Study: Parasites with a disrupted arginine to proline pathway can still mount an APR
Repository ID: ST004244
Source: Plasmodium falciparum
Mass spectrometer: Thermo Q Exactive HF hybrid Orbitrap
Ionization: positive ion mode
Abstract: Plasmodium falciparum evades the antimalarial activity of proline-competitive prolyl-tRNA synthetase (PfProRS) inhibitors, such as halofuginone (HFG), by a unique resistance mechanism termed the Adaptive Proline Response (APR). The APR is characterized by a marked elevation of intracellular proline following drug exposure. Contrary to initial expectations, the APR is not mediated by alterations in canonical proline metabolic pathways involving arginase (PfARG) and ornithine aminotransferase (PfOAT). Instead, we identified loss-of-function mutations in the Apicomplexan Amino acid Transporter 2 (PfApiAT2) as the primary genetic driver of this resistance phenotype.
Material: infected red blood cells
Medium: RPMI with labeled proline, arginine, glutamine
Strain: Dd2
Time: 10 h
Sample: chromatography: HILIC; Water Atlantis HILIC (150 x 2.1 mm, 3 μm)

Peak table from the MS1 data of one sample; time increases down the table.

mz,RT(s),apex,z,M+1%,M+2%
100.075,394,3.0e6,-,-,-
74.096,394,7.2e5,-,-,-
101.071,394,5.5e5,-,-,-
195.087,394,4.5e5,-,-,-
196.169,394,3.1e6,-,-,-
163.133,394,7.6e5,-,-,-
199.188,394,5.6e5,1,7,-
100.112,395,4.4e5,-,-,-
187.225,395,1.7e6,-,-,-
118.065,395,6.1e5,-,-,-
146.980,395,5.9e5,-,-,-
100.075,395,3.1e6,-,-,-
144.982,395,1.2e6,-,-,-
74.096,395,7.3e5,-,-,-
116.107,395,4.3e5,-,-,-
143.118,395,7.7e5,-,-,-
171.149,396,5.6e5,1,11,-
130.159,396,9.9e5,-,-,-
116.107,396,3.9e5,-,-,-
124.087,396,3.5e6,1,8,-
100.075,396,2.9e6,-,-,-
144.982,396,1.0e6,-,-,-
216.085,396,1.0e6,-,-,-
141.000,396,6.5e5,-,-,-
158.027,397,1.8e6,-,-,-
74.096,397,8.6e5,1,5,-
101.071,397,7.8e5,-,-,-
100.112,397,5.1e5,1,8,-
143.118,398,7.0e5,-,-,-
790.573,399,6.7e5,1,48,-
124.087,399,3.2e6,-,-,-
100.076,399,2.5e6,-,-,-
792.588,399,1.3e6,1,50,-
163.133,399,6.3e5,-,-,-
780.588,399,5.8e5,1,49,-
141.000,399,4.4e5,-,-,-
456.404,400,3.7e5,1,32,4
794.603,400,3.1e6,1,50,-
184.073,400,1.1e6,-,-,-
124.087,400,3.3e6,-,-,-
796.619,400,2.1e6,1,46,12
764.557,400,8.3e5,1,47,-
778.572,400,6.3e5,1,47,-
86.950,400,3.7e5,-,-,-
187.225,401,1.1e6,-,-,-
74.096,401,6.7e5,-,-,-
118.065,401,5.1e5,-,-,-
188.070,401,1.7e6,1,16,-
796.584,401,1.1e6,1,43,-
752.557,401,9.5e5,1,50,10
163.133,401,5.8e5,-,-,-
772.619,402,1.8e6,1,46,-
86.950,402,1.8e6,-,-,-
86.951,402,1.1e6,-,-,-
87.062,402,8.6e5,-,-,-
195.640,402,4.7e5,2,13,-
794.568,402,4.0e5,1,46,-
758.603,403,9.5e5,1,54,16
102.128,403,1.0e6,-,-,-
87.398,403,1.0e6,-,-,-
140.143,403,5.9e5,1,13,-
198.185,403,2.8e6,-,-,-
756.588,403,3.9e5,-,-,-
189.074,404,1.1e6,-,-,-
754.573,404,4.6e5,1,37,-
87.398,404,2.3e6,-,-,-
87.510,404,1.1e6,-,-,-
87.174,404,1.1e6,-,-,-
740.557,404,1.1e6,1,46,-
196.648,404,5.9e5,2,28,-
87.734,404,5.4e5,-,-,-
738.542,404,3.9e5,-,-,-
87.622,404,3.8e5,-,-,-
124.087,404,2.1e6,-,-,-
87.399,404,1.4e6,-,-,-
87.622,404,1.1e6,-,-,-
87.511,404,7.1e5,-,-,-
87.623,404,5.8e5,-,-,-
87.286,404,4.9e5,-,-,-
196.650,404,4.6e5,2,37,-
730.573,405,3.3e6,1,46,-
772.582,405,3.2e6,1,51,-
198.185,405,2.7e6,-,-,-
84.284,405,1.9e6,-,-,-
776.604,405,4.5e5,-,-,-
84.508,406,3.3e6,-,-,-
728.557,406,1.4e6,1,44,-
205.097,406,3.1e6,-,-,-
84.619,406,2.0e6,-,-,-
774.634,406,1.1e6,1,59,17
775.602,406,1.8e6,-,-,-
196.170,406,1.6e6,-,-,-
716.557,406,1.6e6,1,47,-
190.143,406,1.3e6,2,12,-
190.146,406,8.5e5,2,14,-
770.566,406,6.1e5,1,52,-
84.731,406,4.9e5,-,-,-
190.397,406,4.0e5,-,-,-
190.394,407,5.4e5,-,-,-
84.508,407,2.0e6,-,-,-
84.395,407,1.8e6,-,-,-
124.087,407,1.6e6,-,-,-
189.640,407,1.1e6,1,13,-
189.891,407,5.7e5,-,-,-
726.541,407,5.6e5,-,-,-
184.073,407,3.1e6,-,-,-
84.284,407,2.8e6,-,-,-
84.620,407,1.3e6,-,-,-
189.643,407,9.0e5,1,13,-
714.542,407,5.5e5,-,-,-
719.576,407,5.2e5,1,29,-
189.893,407,4.4e5,-,-,-
84.619,408,2.0e6,-,-,-
746.568,408,3.4e6,1,53,-
718.573,408,1.1e6,-,-,-
84.731,408,6.2e5,-,-,-
744.553,409,1.2e6,1,48,-
84.508,409,1.3e6,-,-,-
749.622,409,1.1e6,-,-,-
690.541,409,6.9e5,-,-,-
704.557,409,4.8e5,1,51,-
748.583,409,2.4e6,1,42,13
81.393,409,3.8e5,-,-,-
414.357,410,2.8e6,1,23,4
84.285,410,1.5e6,-,-,-
748.620,410,2.2e6,-,-,-
730.536,410,1.3e6,1,41,-
81.729,410,8.6e5,-,-,-
81.729,410,5.9e5,-,-,-
183.640,410,5.4e5,2,12,-
183.643,410,4.2e5,2,15,-
196.169,410,2.1e6,-,-,-
81.617,410,2.0e6,-,-,-
198.185,410,3.2e6,-,-,-
163.133,411,6.3e5,-,-,-
754.534,411,5.2e5,1,47,-
81.618,411,1.3e6,-,-,-
720.552,411,2.4e6,1,39,9
81.617,411,1.6e6,-,-,-
101.071,411,7.4e5,-,-,-
158.027,412,1.4e6,-,-,-
258.169,412,7.4e5,1,19,-
141.000,412,5.5e5,-,-,-
84.508,412,4.0e5,-,-,-
196.169,412,2.4e6,-,-,-
728.518,412,4.6e5,-,-,-
166.086,413,2.9e6,1,16,-
382.271,413,1.1e6,1,23,-
120.081,413,9.2e5,-,-,-
187.225,413,8.6e5,-,-,-
74.096,413,6.3e5,-,-,-
124.087,413,2.9e6,-,-,-
128.131,413,5.5e5,-,-,-
198.185,414,3.5e6,-,-,-
143.118,414,4.3e5,-,-,-
187.225,414,8.7e5,-,-,-
100.075,414,2.4e6,-,-,-
210.050,414,3.9e5,-,-,-
173.130,414,1.6e6,1,12,-
124.087,415,2.9e6,-,-,-
100.075,415,2.5e6,-,-,-
260.106,415,6.5e5,1,13,5
776.578,415,5.5e5,1,42,10
103.054,415,5.3e5,-,-,-
138.127,415,3.2e6,-,-,-
221.092,415,7.5e5,1,15,-
74.096,415,7.0e5,-,-,-
196.169,415,2.6e6,-,-,-
124.087,415,2.6e6,-,-,-
210.050,415,6.7e5,1,11,-
149.059,415,4.5e5,-,-,-
131.049,415,3.9e5,-,-,-
173.130,416,3.4e6,1,10,5
216.085,416,8.7e5,-,-,-
118.065,416,5.9e5,-,-,-
127.125,416,1.7e6,1,9,-
386.325,416,4.2e5,1,32,-
196.169,416,2.8e6,-,-,-
218.100,416,5.8e5,1,11,-
100.075,417,2.2e6,-,-,-
196.169,417,2.6e6,-,-,-
163.133,417,6.9e5,-,-,-
130.097,417,4.3e5,-,-,-
102.128,418,3.7e5,-,-,-
100.075,418,2.4e6,-,-,-
127.125,418,9.9e5,-,-,-
199.188,418,5.0e5,-,-,-
118.065,419,5.4e5,-,-,-
139.131,419,7.9e5,-,-,-
101.071,420,1.0e6,-,-,-
372.310,420,6.2e5,1,21,-
130.097,420,7.6e5,1,5,-
173.130,420,5.5e5,-,-,-
146.165,420,5.7e5,-,-,-
128.131,420,7.9e5,-,-,-
226.044,420,6.7e5,-,-,-
199.188,421,5.0e5,-,-,-
124.087,421,2.2e6,-,-,-
231.116,421,4.6e5,-,-,-
74.096,421,1.0e6,-,-,-
128.131,421,5.3e5,-,-,-
165.054,421,2.7e6,-,-,-
136.075,421,1.7e6,1,9,-
194.115,421,3.7e5,1,11,-
158.027,422,1.5e6,-,-,-
200.085,422,1.0e6,-,-,-
118.065,422,5.9e5,-,-,-
183.084,422,1.5e6,1,6,-
226.045,422,1.2e6,1,10,-
163.133,422,7.4e5,-,-,-
146.165,422,6.7e5,1,9,-
120.081,422,5.8e5,-,-,-
196.169,423,2.7e6,-,-,-
124.087,423,2.6e6,-,-,-
406.131,423,2.0e6,1,16,3
365.276,423,6.3e5,1,21,-
123.044,423,4.9e5,1,9,-
318.166,423,4.6e5,-,-,-
210.073,423,4.5e5,-,-,-
170.081,423,4.3e5,-,-,-
343.294,423,4.2e5,1,24,-
200.085,423,1.5e6,1,7,4
644.424,423,1.3e6,1,36,8
624.449,423,4.9e5,1,15,-
74.096,423,1.1e6,-,-,-
188.091,424,9.5e5,1,9,-
292.132,424,6.9e5,-,-,-
216.085,424,7.5e5,-,-,-
118.065,424,5.1e5,-,-,-
188.091,425,8.4e5,1,10,-
146.165,425,4.9e5,-,-,-
198.185,425,3.5e6,1,15,-
196.169,425,2.6e6,-,-,-
166.086,425,1.5e6,-,-,-
174.136,425,1.4e6,-,-,-
124.087,425,1.6e6,-,-,-
184.073,425,2.0e6,-,-,-
183.084,425,3.9e5,-,-,-
174.136,426,1.4e6,-,-,-
120.081,426,4.2e5,-,-,-
163.133,426,6.5e5,-,-,-
118.065,427,4.9e5,-,-,-
132.102,427,1.7e6,-,-,-
100.075,427,2.1e6,-,-,-
118.065,427,4.8e5,-,-,-
678.468,428,5.6e5,1,40,10
86.096,428,3.0e6,-,-,-
187.225,428,5.6e5,-,-,-
799.666,429,1.6e6,-,-,-
174.136,429,8.3e5,-,-,-
141.000,429,4.7e5,-,-,-
118.065,429,4.3e5,-,-,-
176.065,430,4.4e5,-,-,-
174.136,430,8.0e5,-,-,-
166.086,430,7.9e5,-,-,-
100.075,430,2.1e6,-,-,-
196.169,431,2.3e6,-,-,-
158.027,431,1.2e6,-,-,-
783.635,431,1.4e6,1,48,-
176.065,431,8.2e5,-,-,-
773.651,431,7.4e5,1,52,13
100.075,432,2.2e6,-,-,-
150.058,432,1.2e6,-,-,-
187.225,432,7.0e5,-,-,-
781.618,432,6.9e5,1,44,-
733.620,432,6.4e5,1,45,13
133.032,432,4.9e5,-,-,-
198.185,433,3.2e6,-,-,-
74.096,433,2.4e6,-,-,-
779.601,433,5.8e5,-,-,-
158.027,433,1.4e6,-,-,-
118.065,433,4.9e5,-,-,-
196.169,434,2.5e6,-,-,-
187.225,434,7.6e5,-,-,-
182.081,434,4.5e5,-,-,-
100.075,434,2.3e6,-,-,-
163.133,434,7.5e5,-,-,-
745.620,434,4.8e5,1,47,12
144.982,434,4.1e5,-,-,-
133.032,434,2.9e6,1,5,-
124.087,434,8.2e5,-,-,-
651.441,434,6.2e5,-,-,-
146.165,434,5.1e5,1,8,-
194.022,434,5.1e5,1,8,6
672.420,434,4.6e5,-,-,-
104.053,435,1.2e6,-,-,-
74.096,435,3.2e6,1,5,-
133.032,435,3.1e6,-,-,-
158.027,435,1.7e6,-,-,-
141.000,435,5.4e5,-,-,-
118.065,435,4.9e5,-,-,-
198.185,436,3.3e6,-,-,-
100.075,436,2.3e6,-,-,-
104.053,436,1.2e6,1,5,-
216.085,436,8.8e5,-,-,-
100.075,436,2.2e6,-,-,-
176.066,436,1.2e6,-,-,-
753.585,437,2.8e6,1,46,10
196.169,437,2.4e6,-,-,-
650.437,437,1.5e6,-,-,-
144.982,437,3.7e5,-,-,-
198.185,437,3.2e6,-,-,-
727.571,437,1.7e6,1,39,-
163.133,437,6.7e5,-,-,-
81.288,437,5.7e5,-,-,-
751.569,437,1.4e6,1,47,-
176.066,438,1.7e6,1,7,-
87.100,438,1.8e6,1,3,-
100.075,438,2.2e6,-,-,-
184.073,439,3.2e6,-,-,-
163.133,439,6.9e5,-,-,-
150.058,439,2.8e6,-,-,-
78.173,439,2.0e6,-,-,-
739.570,439,7.7e5,1,37,8
715.573,439,6.8e5,1,38,-
125.000,439,3.9e5,-,-,-
78.285,439,1.1e6,-,-,-
260.123,439,7.7e5,1,12,-
198.185,440,3.3e6,-,-,-
74.096,440,1.3e6,-,-,-
78.174,441,2.9e6,-,-,-
175.894,441,1.0e6,2,13,-
176.144,441,4.3e5,-,-,-
125.000,441,7.6e5,-,-,-
199.188,441,4.4e5,-,-,-
78.285,441,2.0e6,-,-,-
175.891,441,1.3e6,-,-,-
677.557,441,5.7e5,1,39,-
176.142,441,5.5e5,-,-,-
141.000,441,5.1e5,-,-,-
78.396,441,4.5e5,-,-,-
636.422,441,4.4e5,1,43,-
704.611,441,4.8e5,-,-,-
704.603,441,4.1e5,-,-,-
196.169,442,2.3e6,-,-,-
78.285,442,1.6e6,-,-,-
158.027,442,1.3e6,-,-,-
100.075,442,2.2e6,-,-,-
150.058,442,8.5e5,-,-,-
77.949,443,4.1e5,-,-,-
198.185,443,3.3e6,-,-,-
196.169,443,2.5e6,-,-,-
176.065,443,4.8e5,-,-,-
723.539,444,2.4e6,1,55,-
726.056,444,1.1e6,1,18,-
80.616,444,4.7e5,-,-,-
793.542,444,2.1e6,1,38,11
74.096,444,1.4e6,-,-,-
158.027,444,1.2e6,-,-,-
146.165,444,5.1e5,-,-,-
188.070,444,4.5e5,-,-,-
100.075,444,2.1e6,-,-,-
104.107,444,2.0e6,1,5,-
176.065,444,1.0e6,-,-,-
312.040,444,4.7e5,-,-,-
100.075,445,2.0e6,-,-,-
228.955,445,1.4e6,-,-,-
711.539,445,2.5e6,1,48,9
232.115,445,1.3e6,-,-,-
779.526,445,6.7e5,1,36,-
269.125,446,2.2e6,1,12,-
765.510,446,1.3e6,1,57,13
158.959,446,4.8e5,-,-,-
712.040,446,3.8e5,-,-,-
158.967,447,5.0e5,-,-,-
70.540,447,4.7e5,-,-,-
226.944,447,2.5e6,-,-,-
226.956,447,2.1e6,-,-,-
226.942,447,1.0e6,-,-,-
430.894,447,4.5e5,-,-,-
158.969,447,3.9e5,-,-,-
226.958,447,2.9e6,-,-,-
160.968,447,7.2e5,-,-,-
158.968,447,6.3e5,-,-,-
430.929,447,5.8e5,-,-,-
226.933,447,4.9e5,-,-,-
430.927,447,3.9e5,-,-,-
771.851,448,1.8e6,-,-,-
226.939,448,7.9e5,-,-,-
78.094,448,5.0e5,-,-,-
188.089,448,4.9e5,-,-,-
362.938,448,4.6e5,-,-,-
703.864,448,2.3e6,1,36,-
158.960,448,6.0e5,-,-,-
226.971,448,5.8e5,-,-,-
430.898,448,5.1e5,-,-,-
226.938,448,3.8e5,-,-,-
185.115,448,1.0e6,-,-,-
636.879,448,7.9e5,-,-,-
236.071,448,3.1e6,-,-,-
567.891,449,2.6e6,-,-,-
737.357,449,1.2e6,2,48,-
132.003,449,6.6e5,-,-,-
668.868,449,1.9e6,1,16,-
107.728,449,4.6e5,-,-,-
85.648,449,3.9e5,-,-,-
432.917,450,2.0e6,1,8,-
771.350,450,1.3e6,-,-,-
568.892,450,1.2e6,1,9,-
107.727,450,6.2e5,-,-,-
